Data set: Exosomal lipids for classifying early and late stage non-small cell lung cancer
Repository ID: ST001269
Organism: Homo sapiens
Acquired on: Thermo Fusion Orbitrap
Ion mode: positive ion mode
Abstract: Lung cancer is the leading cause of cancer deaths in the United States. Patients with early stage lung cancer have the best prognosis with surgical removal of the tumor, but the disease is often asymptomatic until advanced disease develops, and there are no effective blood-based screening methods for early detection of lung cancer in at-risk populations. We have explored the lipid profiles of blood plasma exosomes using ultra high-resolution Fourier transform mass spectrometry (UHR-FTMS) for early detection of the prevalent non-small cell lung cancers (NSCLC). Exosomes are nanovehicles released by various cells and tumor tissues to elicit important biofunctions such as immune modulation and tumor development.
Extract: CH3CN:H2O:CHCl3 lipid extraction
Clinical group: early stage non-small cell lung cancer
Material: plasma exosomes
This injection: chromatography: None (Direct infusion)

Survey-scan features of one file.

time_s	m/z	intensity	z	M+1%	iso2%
232	996.600	2.1e5	-	-	-
232	882.760	2.0e5	-	-	-
232	537.535	1.9e5	-	-	-
232	431.206	1.7e5	-	-	-
232	420.277	1.7e5	-	-	-
232	279.159	1.6e5	-	-	-
232	758.222	1.5e5	-	-	-
232	745.557	1.5e5	-	-	-
237	1344.933	2.1e5	-	-	-
237	768.537	1.8e5	-	-	-
237	1340.206	1.5e5	-	-	-
237	573.440	1.4e5	-	-	-
242	736.543	1.9e5	-	-	-
242	491.796	1.7e5	-	-	-
242	666.464	1.7e5	-	-	-
242	529.385	1.6e5	-	-	-
242	214.253	1.6e5	-	-	-
242	316.175	1.6e5	-	-	-
242	723.508	1.3e5	-	-	-
248	902.817	8.7e5	-	-	-
248	734.569	6.8e5	-	-	-
248	173.449	3.7e5	-	-	-
248	613.370	1.8e5	-	-	-
248	1058.932	1.5e5	-	-	-
248	767.578	1.5e5	-	-	-
253	853.726	1.9e5	-	-	-
253	1096.691	1.5e5	-	-	-
253	658.468	1.4e5	-	-	-
259	645.558	1.8e5	-	-	-
264	1204.340	2.4e5	-	-	-
264	514.322	1.5e5	-	-	-
269	808.585	1.8e6	-	-	-
269	933.729	2.1e5	-	-	-
269	318.218	1.7e5	-	-	-
275	863.687	1.5e5	-	-	-
275	698.541	1.4e5	-	-	-
280	874.786	2.8e6	-	-	-
285	417.218	2.6e5	-	-	-
285	301.205	2.1e5	-	-	-
285	446.120	1.7e5	-	-	-
285	602.375	1.5e5	-	-	-
291	904.832	3.2e5	-	-	-
291	430.914	2.2e5	-	-	-
291	566.889	2.0e5	-	-	-
302	372.101	1.8e5	-	-	-
302	634.876	1.8e5	-	-	-
302	517.903	1.6e5	-	-	-
307	874.786	2.7e6	-	-	-
307	862.786	1.5e5	-	-	-
318	751.562	2.9e5	-	-	-
318	782.558	2.0e5	-	-	-
318	670.650	1.9e5	-	-	-
318	397.201	1.8e5	-	-	-
318	431.388	1.7e5	-	-	-
318	318.218	1.7e5	-	-	-
318	1048.773	1.6e5	-	-	-
318	768.537	1.6e5	-	-	-
318	529.385	1.6e5	-	-	-
318	830.567	1.5e5	-	-	-
318	723.601	1.4e5	-	-	-
318	1319.224	1.3e5	-	-	-
323	332.316	1.3e5	-	-	-
328	301.204	1.9e5	-	-	-
328	642.610	1.5e5	-	-	-
328	659.411	1.4e5	-	-	-
334	569.460	4.1e5	-	-	-
334	848.539	1.8e5	-	-	-
334	385.775	1.5e5	-	-	-
334	743.578	1.3e5	-	-	-
339	293.191	1.9e5	-	-	-
339	724.507	1.7e5	-	-	-
345	671.471	1.4e5	-	-	-
345	221.154	1.3e5	-	-	-
350	503.325	1.2e6	-	-	-
350	815.700	6.7e5	-	-	-
350	417.218	2.9e5	-	-	-
350	815.691	2.1e5	-	-	-
350	318.218	2.0e5	-	-	-
350	485.388	1.7e5	-	-	-
350	1335.023	1.5e5	-	-	-
350	463.150	1.3e5	-	-	-
355	902.817	8.6e5	-	-	-
355	731.542	1.9e5	-	-	-
355	450.771	1.9e5	-	-	-
355	948.720	1.7e5	-	-	-
361	453.167	1.8e5	-	-	-
366	394.257	2.2e5	-	-	-
371	372.101	1.4e5	-	-	-
377	808.585	1.7e6	-	-	-
377	569.460	3.8e5	-	-	-
377	584.452	1.7e5	-	-	-
382	796.585	1.5e5	-	-	-
388	279.159	1.8e5	-	-	-
388	278.687	1.5e5	-	-	-
388	853.726	1.5e5	-	-	-
393	556.367	1.9e5	-	-	-
393	717.404	1.7e5	-	-	-
393	315.309	1.5e5	-	-	-
398	318.218	1.9e5	-	-	-
398	670.510	1.5e5	-	-	-
